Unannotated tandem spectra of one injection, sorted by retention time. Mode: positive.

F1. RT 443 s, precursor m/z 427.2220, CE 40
{"m_z": [67.0548, 81.0701, 83.0857, 90.9770, 300.9523, 359.2184, 381.2405, 391.2452, 392.2493, 427.2164],
 "rel_int": [5, 4, 4, 7, 9, 27, 13, 100, 7, 67]}

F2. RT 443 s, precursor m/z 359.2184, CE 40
{"m_z": [62.9823, 90.9766, 203.0664, 216.1403, 300.9662, 313.2057, 327.1832, 341.2056, 344.9765, 359.2163],
 "rel_int": [1, 2, 2, 7, 2, 2, 2, 2, 1, 100]}

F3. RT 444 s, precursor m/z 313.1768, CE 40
{"m_z": [57.0707, 73.0474, 239.1396, 266.9993, 281.0507, 283.0301, 297.0462, 299.0616, 300.0618, 313.1753],
 "rel_int": [6, 9, 9, 19, 12, 24, 8, 100, 18, 84]}

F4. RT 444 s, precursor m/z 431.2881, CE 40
{"m_z": [90.9771, 139.0842, 158.9641, 215.8906, 221.0894, 226.9515, 300.9698, 408.7102, 413.2751, 431.2861],
 "rel_int": [11, 3, 5, 2, 3, 12, 1, 1, 1, 100]}

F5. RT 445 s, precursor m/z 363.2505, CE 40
{"m_z": [90.9771, 158.9639, 215.0700, 215.0968, 226.9512, 297.0641, 300.9782, 331.1529, 349.1676, 363.2501],
 "rel_int": [47, 23, 4, 8, 16, 2, 2, 5, 9, 100]}

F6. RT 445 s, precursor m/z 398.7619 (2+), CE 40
{"m_z": [64.9781, 86.0969, 194.9358, 217.4575, 262.9226, 319.1945, 320.1975, 337.2050, 478.3289, 479.3303],
 "rel_int": [25, 49, 19, 18, 29, 100, 17, 77, 85, 18]}

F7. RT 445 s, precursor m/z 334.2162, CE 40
{"m_z": [81.0192, 90.9772, 94.0268, 151.0973, 194.1153, 206.1153, 220.1313, 246.1464, 316.1901, 316.2259],
 "rel_int": [16, 12, 20, 14, 25, 100, 13, 46, 17, 13]}

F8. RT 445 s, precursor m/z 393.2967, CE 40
{"m_z": [393.2593],
 "rel_int": [100]}

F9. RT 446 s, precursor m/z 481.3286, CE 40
{"m_z": [90.9771, 216.0276, 282.9055, 300.9542, 350.8905, 395.2319, 437.2667, 438.6887, 463.2932, 481.3334],
 "rel_int": [3, 11, 2, 2, 2, 2, 2, 1, 5, 100]}

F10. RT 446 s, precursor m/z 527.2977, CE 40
{"m_z": [64.9780, 90.9764, 152.8564, 164.0628, 176.0447, 300.9567, 300.9916, 365.1046, 467.2392, 510.2816],
 "rel_int": [28, 15, 14, 16, 17, 40, 18, 27, 100, 17]}

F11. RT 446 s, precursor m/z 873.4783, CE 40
{"m_z": [136.9311, 154.9418, 172.9523, 298.9844, 300.9785, 313.2726, 316.9942, 319.1939, 337.2051, 873.4777],
 "rel_int": [70, 61, 49, 46, 29, 17, 26, 36, 23, 100]}

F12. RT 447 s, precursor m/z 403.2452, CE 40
{"m_z": [62.9824, 64.9780, 90.9770, 220.9339, 288.9220, 300.9475, 300.9892, 334.9135, 385.2330, 403.2430],
 "rel_int": [2, 2, 11, 3, 2, 6, 3, 4, 3, 100]}

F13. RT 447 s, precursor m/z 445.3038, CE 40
{"m_z": [73.0474, 91.0579, 149.0453, 153.0998, 167.0562, 235.1049, 300.9639, 359.0274, 427.2951, 445.3037],
 "rel_int": [2, 2, 1, 4, 1, 4, 4, 2, 1, 100]}

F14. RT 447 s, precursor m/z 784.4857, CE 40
{"m_z": [86.0967, 124.9377, 142.9480, 184.0738, 217.1732, 217.1988, 461.2039, 462.2068, 784.4821],
 "rel_int": [5, 43, 9, 17, 5, 9, 100, 6, 57]}

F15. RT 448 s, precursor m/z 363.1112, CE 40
{"m_z": [56.9656, 90.9771, 158.9642, 197.0120, 226.9514, 253.0746, 261.1850, 279.0540, 297.0647, 349.1681],
 "rel_int": [38, 100, 48, 24, 37, 41, 52, 41, 80, 35]}

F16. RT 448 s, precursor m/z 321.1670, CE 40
{"m_z": [81.0705, 109.0649, 184.8894, 216.0485, 216.0686, 216.0892, 289.1538, 289.2138, 300.9583, 321.1677],
 "rel_int": [1, 1, 1, 1, 2, 1, 2, 1, 2, 100]}

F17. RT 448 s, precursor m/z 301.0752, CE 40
{"m_z": [216.9075, 245.0792],
 "rel_int": [97, 100]}

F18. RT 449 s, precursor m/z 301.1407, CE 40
{"m_z": [245.0795, 301.1408],
 "rel_int": [2, 100]}

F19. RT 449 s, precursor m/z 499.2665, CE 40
{"m_z": [80.9484, 90.9771, 158.9641, 198.2261, 226.9515, 300.9468, 300.9887, 301.1421, 463.2063, 499.2656],
 "rel_int": [11, 30, 12, 2, 28, 5, 3, 3, 12, 100]}

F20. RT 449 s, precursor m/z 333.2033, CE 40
{"m_z": [56.9655, 135.0027, 194.1153, 206.1150, 216.0789, 301.1406, 302.1440, 315.1610, 315.1934, 333.2037],
 "rel_int": [7, 9, 11, 7, 8, 100, 10, 18, 30, 96]}

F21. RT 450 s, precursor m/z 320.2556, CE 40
{"m_z": [217.9039, 320.2556],
 "rel_int": [1, 100]}

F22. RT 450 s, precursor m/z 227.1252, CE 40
{"m_z": [90.9770, 158.9641, 227.1259],
 "rel_int": [100, 19, 20]}

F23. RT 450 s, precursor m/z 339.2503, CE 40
{"m_z": [56.9654, 62.9825, 81.0702, 84.9603, 229.1176, 300.9664, 307.1589, 321.1803, 325.1694, 339.2490],
 "rel_int": [2, 7, 1, 4, 2, 3, 1, 8, 3, 100]}

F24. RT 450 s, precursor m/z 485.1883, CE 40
{"m_z": [53.9077, 53.9110, 62.9824, 182.9642, 214.2634, 357.1749, 485.1879],
 "rel_int": [3, 2, 34, 43, 3, 3, 100]}

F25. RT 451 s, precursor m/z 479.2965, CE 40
{"m_z": [214.7735, 214.8001, 297.1664, 391.1998, 393.2250, 406.2252, 435.2620, 450.2845, 456.2165, 461.2870],
 "rel_int": [15, 14, 16, 11, 11, 19, 100, 14, 10, 48]}

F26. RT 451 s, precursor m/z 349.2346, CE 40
{"m_z": [56.9657, 72.0815, 110.9758, 216.9938, 317.1757, 317.2113, 318.2411, 335.1893, 336.2282, 349.2354],
 "rel_int": [7, 5, 4, 6, 17, 4, 4, 36, 6, 100]}

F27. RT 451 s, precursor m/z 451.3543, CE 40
{"m_z": [64.9781, 80.9486, 184.0746, 216.7703, 216.7958, 300.9577, 315.1915, 316.1923, 321.2613, 451.3565],
 "rel_int": [3, 6, 2, 4, 14, 5, 17, 2, 2, 100]}

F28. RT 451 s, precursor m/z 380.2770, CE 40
{"m_z": [84.9598, 213.7726, 236.0117, 300.9728, 316.1958, 334.2077, 352.2167, 353.2188, 370.2267, 380.2762],
 "rel_int": [3, 20, 2, 5, 2, 12, 24, 2, 3, 100]}

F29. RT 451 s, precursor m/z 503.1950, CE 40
{"m_z": [84.9601, 214.9519, 357.1736, 377.1981, 395.2078, 457.1877, 475.1992, 485.1856, 493.2107, 503.1905],
 "rel_int": [21, 100, 63, 21, 26, 31, 59, 24, 34, 29]}

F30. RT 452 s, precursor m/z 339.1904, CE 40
{"m_z": [62.9824, 84.9599, 103.9843, 214.8448, 269.1120, 300.9572, 321.1798, 325.1672, 339.1894],
 "rel_int": [5, 1, 1, 3, 1, 1, 4, 1, 100]}

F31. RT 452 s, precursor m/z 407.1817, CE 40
{"m_z": [95.0858, 300.9572, 321.1802, 333.1721, 339.1909, 340.1942, 351.1847, 407.1818],
 "rel_int": [2, 4, 3, 4, 46, 4, 2, 100]}

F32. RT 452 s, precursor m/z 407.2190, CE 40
{"m_z": [62.9822, 300.9551, 321.1815, 333.1724, 339.1906, 340.1947, 351.1868],
 "rel_int": [6, 6, 5, 7, 100, 12, 5]}

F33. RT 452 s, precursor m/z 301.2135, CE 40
{"m_z": [245.0783],
 "rel_int": [100]}

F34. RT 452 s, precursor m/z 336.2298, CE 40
{"m_z": [81.0191, 94.0269, 193.1436, 207.1592, 234.1465, 248.1621, 249.1655, 262.1776, 276.1938, 318.2410],
 "rel_int": [21, 13, 10, 8, 8, 100, 7, 36, 8, 15]}

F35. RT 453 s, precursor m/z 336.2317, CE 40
{"m_z": [81.0191, 94.0269, 193.1437, 222.1467, 234.1463, 248.1622, 249.1656, 262.1777, 276.1933, 318.2405],
 "rel_int": [19, 12, 8, 6, 16, 100, 8, 29, 10, 12]}

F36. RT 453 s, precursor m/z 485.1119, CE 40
{"m_z": [53.9079, 62.9824, 182.9642, 214.2348, 300.9742, 441.1957, 485.1115],
 "rel_int": [6, 72, 100, 33, 8, 7, 85]}

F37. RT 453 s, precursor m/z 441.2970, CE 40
{"m_z": [214.2249, 325.2141, 395.2192, 423.2142, 424.2176],
 "rel_int": [5, 17, 21, 100, 14]}

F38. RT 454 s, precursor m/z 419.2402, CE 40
{"m_z": [90.9771, 137.0598, 215.1506, 215.1766, 220.9343, 282.9047, 317.1725, 318.1743, 350.8925, 419.2397],
 "rel_int": [42, 10, 7, 19, 9, 21, 100, 7, 33, 56]}

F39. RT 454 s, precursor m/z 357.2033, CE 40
{"m_z": [62.9824, 73.0475, 90.9771, 91.0580, 215.1447, 215.1846, 220.9348, 287.0065, 288.9221, 357.2016],
 "rel_int": [3, 11, 77, 10, 8, 5, 43, 4, 47, 100]}

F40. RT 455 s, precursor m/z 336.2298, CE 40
{"m_z": [81.0190, 94.0267, 179.1282, 215.9661, 234.1463, 248.1619, 262.1776, 276.1934, 290.2086, 318.2403],
 "rel_int": [31, 17, 8, 11, 100, 82, 23, 12, 18, 18]}

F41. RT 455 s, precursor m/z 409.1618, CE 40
{"m_z": [80.9480, 81.0704, 90.9771, 269.1356, 317.1770, 321.1672, 335.1878, 341.2063, 391.2438, 409.1604],
 "rel_int": [1, 1, 3, 2, 1, 3, 2, 3, 1, 100]}

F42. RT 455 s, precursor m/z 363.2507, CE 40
{"m_z": [56.9655, 90.9771, 158.9641, 216.9388, 226.9513, 253.0750, 279.0539, 297.0644, 349.1693, 363.2498],
 "rel_int": [7, 48, 25, 8, 19, 13, 7, 15, 8, 100]}

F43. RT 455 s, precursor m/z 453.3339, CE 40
{"m_z": [56.9656, 81.0705, 188.0443, 215.0935, 300.9786, 333.1727, 351.1866, 368.1819, 407.2126, 453.3370],
 "rel_int": [2, 2, 9, 16, 3, 7, 6, 2, 3, 100]}

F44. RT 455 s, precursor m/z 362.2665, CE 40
{"m_z": [56.9655, 90.9771, 158.9640, 215.0712, 215.1100, 226.9517, 253.0744, 297.0645, 349.1699, 362.2684],
 "rel_int": [3, 38, 20, 3, 3, 15, 7, 6, 4, 100]}

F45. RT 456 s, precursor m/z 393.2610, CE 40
{"m_z": [214.7486, 300.9500, 393.2590],
 "rel_int": [3, 1, 100]}

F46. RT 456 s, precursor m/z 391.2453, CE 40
{"m_z": [149.0232, 215.3712, 300.9530, 391.2447],
 "rel_int": [1, 2, 1, 100]}

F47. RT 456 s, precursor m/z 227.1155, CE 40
{"m_z": [90.9770, 158.9641],
 "rel_int": [100, 17]}

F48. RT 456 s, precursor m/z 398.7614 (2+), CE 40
{"m_z": [56.9655, 64.9781, 86.0969, 163.0154, 214.3791, 262.9228, 319.1942, 337.2047, 478.3287, 479.3309],
 "rel_int": [16, 29, 52, 22, 34, 29, 100, 80, 89, 27]}

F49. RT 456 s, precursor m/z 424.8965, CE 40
{"m_z": [90.9770, 95.0856, 163.1480, 165.0908, 205.1225, 213.8944, 220.9344, 288.9215, 300.9774],
 "rel_int": [100, 6, 4, 40, 6, 25, 55, 83, 6]}

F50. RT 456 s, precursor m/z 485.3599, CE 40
{"m_z": [53.8997, 53.9021, 53.9081, 53.9106, 62.9825, 90.9769, 182.9642, 300.9651, 453.3690, 485.3558],
 "rel_int": [5, 5, 4, 5, 45, 6, 58, 6, 6, 100]}

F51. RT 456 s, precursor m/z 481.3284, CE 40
{"m_z": [90.9770, 119.0862, 188.0454, 189.0525, 300.9542, 300.9922, 315.2297, 437.2697, 463.2853, 481.3232],
 "rel_int": [3, 3, 8, 4, 5, 2, 2, 2, 6, 100]}

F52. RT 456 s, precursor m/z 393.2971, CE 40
{"m_z": [300.9568, 377.7569],
 "rel_int": [100, 82]}

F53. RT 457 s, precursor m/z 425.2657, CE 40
{"m_z": [90.9771, 95.0857, 165.0911, 220.9347, 288.9220, 425.2672],
 "rel_int": [100, 4, 45, 51, 76, 59]}

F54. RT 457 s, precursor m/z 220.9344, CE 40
{"m_z": [58.0659, 90.9771],
 "rel_int": [37, 100]}

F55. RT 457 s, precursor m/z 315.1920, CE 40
{"m_z": [56.9655, 84.9601, 171.0812, 187.1118, 199.1125, 213.1274, 282.9036, 285.0296, 301.0598, 315.1919],
 "rel_int": [1, 1, 1, 11, 1, 1, 1, 1, 4, 100]}

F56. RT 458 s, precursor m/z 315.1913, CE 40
{"m_z": [84.9600, 131.0857, 145.0651, 147.0804, 171.0804, 187.1118, 199.1117, 213.1270, 301.0596, 315.1917],
 "rel_int": [1, 1, 1, 1, 2, 18, 2, 1, 3, 100]}

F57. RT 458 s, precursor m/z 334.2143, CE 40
{"m_z": [90.9771, 178.0845, 220.9356, 280.1587, 300.9688, 302.1435, 304.1657, 316.1657, 316.2262, 334.2108],
 "rel_int": [16, 6, 8, 16, 11, 10, 7, 6, 7, 100]}

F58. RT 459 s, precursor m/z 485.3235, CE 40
{"m_z": [53.8997, 53.9021, 53.9228, 53.9255, 62.9824, 182.9646, 300.9376, 300.9820, 453.3691, 485.3224],
 "rel_int": [2, 3, 3, 3, 8, 9, 5, 9, 5, 100]}

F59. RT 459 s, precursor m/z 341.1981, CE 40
{"m_z": [56.9655, 90.9771, 300.9809, 309.1737, 323.1971, 327.1840, 328.1879],
 "rel_int": [7, 6, 4, 30, 5, 100, 7]}

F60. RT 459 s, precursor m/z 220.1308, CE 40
{"m_z": [58.0658, 90.9771, 220.1311],
 "rel_int": [7, 49, 100]}

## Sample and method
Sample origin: Triticum aestivum
MS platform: Thermo Q Exactive HF-X Orbitrap
Sample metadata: material: grain; strain: Zhoumai 22; extract: 80% methanol; method: positive polarity, C18; chromatography: Reversed phase; Thermo Hypersil GOLD C18 (100 x 2.1mm, 1.9um); sample source: wheat grains
Data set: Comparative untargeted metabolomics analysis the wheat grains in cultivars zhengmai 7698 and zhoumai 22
